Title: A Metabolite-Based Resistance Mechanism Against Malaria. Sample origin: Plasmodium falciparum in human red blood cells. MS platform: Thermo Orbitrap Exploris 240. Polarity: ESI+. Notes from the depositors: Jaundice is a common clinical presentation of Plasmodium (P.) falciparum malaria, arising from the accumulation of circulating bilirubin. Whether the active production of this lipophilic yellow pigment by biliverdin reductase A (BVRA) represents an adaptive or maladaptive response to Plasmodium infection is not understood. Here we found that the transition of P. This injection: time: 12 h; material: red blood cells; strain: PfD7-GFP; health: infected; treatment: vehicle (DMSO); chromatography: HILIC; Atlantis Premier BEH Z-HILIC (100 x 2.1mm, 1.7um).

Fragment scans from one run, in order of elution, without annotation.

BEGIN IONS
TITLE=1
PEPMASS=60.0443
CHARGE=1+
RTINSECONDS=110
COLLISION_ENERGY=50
42.0338 1
43.0178 38
60.0443 100
END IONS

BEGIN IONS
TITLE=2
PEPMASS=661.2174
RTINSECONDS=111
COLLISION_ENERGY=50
482.1191 19
483.1287 48
484.1362 30
485.1407 65
497.1426 57
498.1499 100
499.1540 30
543.1444 23
544.1515 70
557.1634 79
558.1645 30
602.1674 18
616.1750 29
617.1814 68
END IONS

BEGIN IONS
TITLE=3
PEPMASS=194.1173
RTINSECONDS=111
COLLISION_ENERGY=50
44.7995 21
51.4714 22
58.0651 34
61.2384 23
62.7194 25
69.5823 24
135.0442 100
194.1180 71
END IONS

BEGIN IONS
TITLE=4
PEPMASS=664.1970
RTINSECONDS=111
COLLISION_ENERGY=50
169.1626 25
327.0789 43
328.0838 30
496.2719 28
500.1295 85
501.1396 53
547.1469 30
559.1433 92
560.1494 49
618.1613 63
619.1667 82
633.1791 100
END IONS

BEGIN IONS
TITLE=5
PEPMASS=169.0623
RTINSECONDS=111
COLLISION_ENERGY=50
43.9136 2
67.0545 3
68.0578 3
94.0651 4
95.0682 11
107.0690 2
123.0634 14
151.0584 100
END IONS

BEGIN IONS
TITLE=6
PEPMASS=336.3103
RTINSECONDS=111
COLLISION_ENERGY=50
52.4471 94
56.4694 89
63.3535 99
106.7538 98
123.6106 100
183.7005 88
240.0376 83
283.5432 96
END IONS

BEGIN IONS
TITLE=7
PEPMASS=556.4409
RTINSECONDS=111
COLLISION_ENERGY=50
109.0584 92
114.0527 97
523.7754 100
547.2772 95
END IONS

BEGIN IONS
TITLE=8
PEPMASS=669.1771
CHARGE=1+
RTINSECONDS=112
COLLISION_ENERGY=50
218.1976 42
482.1887 50
498.1508 90
557.1558 100
616.1780 91
END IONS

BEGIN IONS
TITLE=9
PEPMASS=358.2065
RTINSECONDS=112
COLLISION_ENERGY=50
66.5410 90
104.1629 84
106.2573 90
121.4526 75
192.1519 90
207.5854 100
212.3184 96
221.3656 78
228.4244 93
246.2725 85
END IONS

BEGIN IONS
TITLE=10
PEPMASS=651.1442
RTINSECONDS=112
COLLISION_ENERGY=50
77.0649 34
254.1967 36
482.1194 51
483.1263 55
497.1356 74
498.1512 100
541.1343 46
542.1450 50
557.1650 87
615.1714 92
END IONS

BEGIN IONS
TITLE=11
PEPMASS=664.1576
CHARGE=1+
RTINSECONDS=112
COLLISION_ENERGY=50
458.3077 25
495.2617 23
496.2695 31
500.1278 41
501.1398 42
547.1365 25
559.1384 100
612.4786 24
618.1586 56
619.1669 67
633.1833 79
END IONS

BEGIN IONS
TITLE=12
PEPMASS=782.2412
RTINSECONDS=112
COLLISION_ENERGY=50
496.1499 64
497.1558 72
498.1507 27
555.1668 24
556.1713 66
557.1669 55
614.1872 23
615.1824 100
616.1709 25
659.1377 22
END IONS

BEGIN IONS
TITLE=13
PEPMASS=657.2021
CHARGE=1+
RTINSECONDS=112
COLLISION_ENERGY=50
84.1232 77
89.9326 86
620.4077 100
END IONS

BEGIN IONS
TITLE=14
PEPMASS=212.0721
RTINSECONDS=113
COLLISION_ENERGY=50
58.0651 33
122.0603 16
150.0544 100
150.3425 14
END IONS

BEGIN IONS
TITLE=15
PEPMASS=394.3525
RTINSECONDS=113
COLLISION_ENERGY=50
54.0348 77
59.9998 86
70.0976 77
96.9133 78
272.3044 89
296.9685 74
394.3493 100
END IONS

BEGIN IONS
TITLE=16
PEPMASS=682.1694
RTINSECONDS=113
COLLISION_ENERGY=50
113.9668 89
168.2027 100
174.9475 68
187.9731 84
222.8651 86
349.7500 74
519.1526 81
670.4116 87
END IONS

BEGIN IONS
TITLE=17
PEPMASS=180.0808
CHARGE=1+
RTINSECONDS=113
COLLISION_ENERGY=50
55.0542 52
61.0018 35
73.0778 84
77.0096 21
87.0262 100
90.0003 22
108.0106 14
119.1262 11
162.0574 26
180.0808 22
END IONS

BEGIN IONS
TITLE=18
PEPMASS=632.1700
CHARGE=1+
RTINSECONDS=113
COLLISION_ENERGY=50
470.1197 13
471.1252 16
484.1255 11
485.1431 33
486.1421 14
500.1251 13
513.1367 15
514.1465 16
544.1541 26
572.1478 18
573.1585 30
603.1663 31
622.5742 12
632.1723 100
END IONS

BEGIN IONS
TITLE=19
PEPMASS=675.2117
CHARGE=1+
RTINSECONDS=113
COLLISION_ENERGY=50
114.0248 44
233.9277 54
497.1317 51
498.1447 73
558.1706 64
617.1732 100
END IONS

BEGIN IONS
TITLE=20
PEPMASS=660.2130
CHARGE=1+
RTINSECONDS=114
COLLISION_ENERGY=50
467.0955 19
468.1035 19
483.1295 30
484.1344 35
485.1427 63
497.1418 41
498.1491 100
499.1553 31
543.1461 21
544.1600 50
557.1664 71
558.1678 27
616.1787 40
617.1744 65
END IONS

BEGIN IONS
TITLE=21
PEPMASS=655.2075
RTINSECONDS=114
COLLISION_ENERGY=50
196.2252 91
214.2636 98
440.0678 100
END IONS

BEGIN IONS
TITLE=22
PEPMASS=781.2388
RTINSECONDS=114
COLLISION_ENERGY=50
199.2092 7
435.2716 8
481.1370 13
495.1483 38
496.1526 56
555.1674 64
614.1787 100
700.3578 8
END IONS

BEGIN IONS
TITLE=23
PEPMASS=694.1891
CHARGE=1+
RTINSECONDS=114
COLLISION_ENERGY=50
468.1080 4
482.1179 6
483.1266 12
497.1422 42
498.0564 4
498.1495 65
557.1630 81
616.1757 100
657.1914 2
END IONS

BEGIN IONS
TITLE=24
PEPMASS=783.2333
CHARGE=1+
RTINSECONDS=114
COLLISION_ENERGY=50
468.1038 3
482.1192 4
483.1262 11
497.1419 33
498.1497 56
557.1627 80
616.1756 100
END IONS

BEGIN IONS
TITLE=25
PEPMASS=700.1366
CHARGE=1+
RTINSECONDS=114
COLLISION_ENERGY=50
118.7133 53
557.1624 61
610.1493 100
END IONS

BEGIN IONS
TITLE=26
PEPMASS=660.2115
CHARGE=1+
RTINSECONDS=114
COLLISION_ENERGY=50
346.1895 12
406.7261 12
434.7303 13
471.1297 15
497.1427 56
498.1513 71
557.1619 94
616.1805 100
END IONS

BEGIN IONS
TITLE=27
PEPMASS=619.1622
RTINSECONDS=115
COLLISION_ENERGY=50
469.1060 6
470.1074 9
471.1136 8
483.1196 7
484.1264 11
485.1277 18
486.1317 17
498.1443 27
499.1498 51
500.1518 79
501.1543 84
558.1701 13
559.1672 19
560.1702 100
END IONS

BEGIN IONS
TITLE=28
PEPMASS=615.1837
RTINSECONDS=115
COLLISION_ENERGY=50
466.1041 2
467.1112 4
468.1123 2
481.1271 7
482.1320 11
483.1332 3
495.1430 7
496.1500 36
497.1563 56
498.1492 10
555.1688 4
556.1707 55
557.1626 9
615.1837 100
END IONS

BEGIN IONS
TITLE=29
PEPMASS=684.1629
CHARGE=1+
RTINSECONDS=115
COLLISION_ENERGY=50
412.5038 5
485.1452 5
497.1444 9
498.1506 20
521.1390 100
535.1617 6
550.1816 10
562.1730 7
579.1485 12
593.1643 7
594.1663 66
612.1810 18
638.1625 13
656.1738 16
END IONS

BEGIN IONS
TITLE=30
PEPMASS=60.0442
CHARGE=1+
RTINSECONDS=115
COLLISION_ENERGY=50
42.0338 1
43.0178 32
60.0443 100
END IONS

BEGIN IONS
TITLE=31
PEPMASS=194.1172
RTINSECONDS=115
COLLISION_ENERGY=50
46.9992 28
58.0653 33
86.0720 28
101.1152 33
107.0495 36
135.0444 100
194.1178 93
END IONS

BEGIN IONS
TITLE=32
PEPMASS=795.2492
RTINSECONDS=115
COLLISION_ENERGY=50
225.1002 15
289.7275 15
390.0655 15
497.1447 36
498.1531 45
557.1588 71
586.9299 16
616.1756 100
END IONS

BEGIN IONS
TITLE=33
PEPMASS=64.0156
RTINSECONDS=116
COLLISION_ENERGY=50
46.8202 100
49.3917 89
51.2560 96
END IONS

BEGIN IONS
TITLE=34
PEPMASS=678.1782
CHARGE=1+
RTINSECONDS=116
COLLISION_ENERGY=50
164.8315 40
276.7452 40
445.3142 42
445.4044 50
471.1287 47
485.1424 44
521.9933 43
544.1548 81
603.1717 98
632.1697 100
END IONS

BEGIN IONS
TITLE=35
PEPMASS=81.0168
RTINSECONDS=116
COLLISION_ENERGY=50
42.0338 2
63.0063 9
64.0142 3
65.9935 21
81.0170 100
END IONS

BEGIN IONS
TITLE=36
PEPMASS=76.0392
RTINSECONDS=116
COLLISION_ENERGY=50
67.4445 26
76.0393 100
END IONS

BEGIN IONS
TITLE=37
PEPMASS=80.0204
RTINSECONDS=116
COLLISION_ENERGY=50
62.0103 24
62.0141 33
63.9979 60
64.9972 49
65.0013 51
80.0204 100
END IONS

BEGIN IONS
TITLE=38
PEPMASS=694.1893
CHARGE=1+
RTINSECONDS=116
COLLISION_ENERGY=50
316.8251 17
398.1731 17
490.8587 18
497.1396 28
498.1493 52
499.1486 28
500.1600 38
557.1616 49
558.1620 29
559.1669 42
604.6320 19
611.3116 19
616.1750 65
618.1837 100
END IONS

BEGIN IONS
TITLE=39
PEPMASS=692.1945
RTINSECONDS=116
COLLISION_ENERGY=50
109.8493 37
236.2620 34
306.9815 33
354.3648 33
496.1577 65
555.1754 81
614.1808 100
END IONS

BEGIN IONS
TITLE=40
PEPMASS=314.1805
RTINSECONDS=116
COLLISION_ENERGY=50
68.6845 86
69.8756 91
97.5499 89
126.0143 79
141.9916 84
203.9055 100
END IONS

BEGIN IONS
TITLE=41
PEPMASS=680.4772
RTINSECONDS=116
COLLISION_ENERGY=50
89.4605 99
115.7500 92
135.6092 86
206.5604 67
467.7349 100
494.3257 79
END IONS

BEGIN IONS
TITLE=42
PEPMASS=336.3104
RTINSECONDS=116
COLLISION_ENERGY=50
86.1422 100
95.7084 78
161.0842 85
292.9987 83
293.6064 82
312.5443 82
END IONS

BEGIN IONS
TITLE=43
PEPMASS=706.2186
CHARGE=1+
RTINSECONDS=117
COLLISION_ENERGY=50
97.6781 34
157.2810 37
158.7054 36
203.6817 39
549.1591 34
617.1795 100
638.1526 38
END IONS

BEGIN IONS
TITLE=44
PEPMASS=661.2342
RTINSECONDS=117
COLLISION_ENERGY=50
468.1006 15
483.1313 36
484.1350 33
485.1422 61
497.1435 35
498.1498 100
499.1543 22
543.1475 16
544.1536 45
557.1646 57
558.1653 46
615.1722 27
616.1807 35
617.1808 48
END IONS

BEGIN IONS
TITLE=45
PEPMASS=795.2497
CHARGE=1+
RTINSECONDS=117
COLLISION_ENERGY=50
106.8839 31
109.0916 29
363.1735 33
498.1498 37
499.1566 72
516.6507 31
558.1644 74
617.1839 100
625.6505 33
END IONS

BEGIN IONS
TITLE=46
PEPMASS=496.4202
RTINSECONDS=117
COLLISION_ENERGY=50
74.6220 74
89.0599 96
115.8295 100
END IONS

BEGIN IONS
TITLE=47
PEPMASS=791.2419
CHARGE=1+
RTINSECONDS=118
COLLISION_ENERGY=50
190.2070 6
201.2096 8
328.6825 6
483.1250 12
497.1422 39
498.1499 65
557.1625 73
616.1742 100
END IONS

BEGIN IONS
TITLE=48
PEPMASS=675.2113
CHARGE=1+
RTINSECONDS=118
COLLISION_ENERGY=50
596.9767 49
616.1750 96
617.1799 100
END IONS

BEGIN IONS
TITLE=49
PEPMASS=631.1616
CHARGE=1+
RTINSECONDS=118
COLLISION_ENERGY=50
79.9793 36
248.2318 34
470.1154 48
471.1264 100
472.1308 37
484.1317 42
513.1341 62
514.1448 92
544.1543 80
545.1608 52
572.1491 73
573.1519 80
603.1653 54
END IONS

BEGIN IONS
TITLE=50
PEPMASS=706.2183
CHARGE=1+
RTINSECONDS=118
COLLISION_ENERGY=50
278.9571 35
498.1485 66
558.1605 51
616.1738 60
617.1821 100
END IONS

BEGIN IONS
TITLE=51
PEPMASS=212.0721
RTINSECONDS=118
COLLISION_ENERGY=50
57.9069 33
58.0649 83
150.0552 100
195.9378 34
END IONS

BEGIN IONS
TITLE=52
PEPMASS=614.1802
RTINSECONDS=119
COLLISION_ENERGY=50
465.1008 3
466.1078 6
467.1163 2
468.1206 2
469.1293 2
479.1134 3
480.1225 8
481.1309 15
482.1380 2
494.1381 4
495.1466 50
496.1544 78
555.1674 80
614.1805 100
END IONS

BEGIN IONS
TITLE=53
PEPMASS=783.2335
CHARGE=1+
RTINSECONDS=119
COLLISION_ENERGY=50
468.1052 3
482.1205 3
483.1260 13
497.1426 31
498.1500 53
557.1630 69
616.1761 100
END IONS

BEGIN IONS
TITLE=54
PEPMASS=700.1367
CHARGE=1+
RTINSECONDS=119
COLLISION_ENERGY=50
131.8995 58
135.8598 70
158.8067 55
248.7268 58
400.0721 70
527.1241 59
610.1425 100
END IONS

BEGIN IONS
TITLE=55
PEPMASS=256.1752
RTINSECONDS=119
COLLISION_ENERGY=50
178.5738 100
END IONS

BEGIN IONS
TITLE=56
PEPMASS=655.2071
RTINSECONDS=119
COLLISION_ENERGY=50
226.7762 97
265.0481 95
317.1056 89
472.9966 90
542.9987 94
630.2609 100
END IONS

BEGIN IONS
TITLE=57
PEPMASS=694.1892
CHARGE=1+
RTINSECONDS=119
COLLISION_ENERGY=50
385.2743 25
443.7912 26
497.1481 32
498.1509 64
499.1502 44
500.1566 43
557.1642 55
559.1666 54
616.1817 52
618.1821 100
END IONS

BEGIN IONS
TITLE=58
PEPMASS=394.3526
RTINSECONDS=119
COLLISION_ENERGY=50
50.9754 90
72.3507 100
130.5691 100
253.3179 84
321.4795 91
END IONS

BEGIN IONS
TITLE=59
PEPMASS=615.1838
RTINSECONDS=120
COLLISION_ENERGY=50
466.1064 2
467.1102 5
468.1131 2
481.1241 8
482.1328 10
483.1282 3
495.1456 8
496.1500 38
497.1562 60
498.1506 11
555.1674 5
556.1704 59
557.1620 9
615.1835 100
END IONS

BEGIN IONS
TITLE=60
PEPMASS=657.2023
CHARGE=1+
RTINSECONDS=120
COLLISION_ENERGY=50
69.9888 34
114.9479 34
191.1368 37
233.9870 42
327.3991 38
498.1532 51
557.1627 75
616.1786 100
END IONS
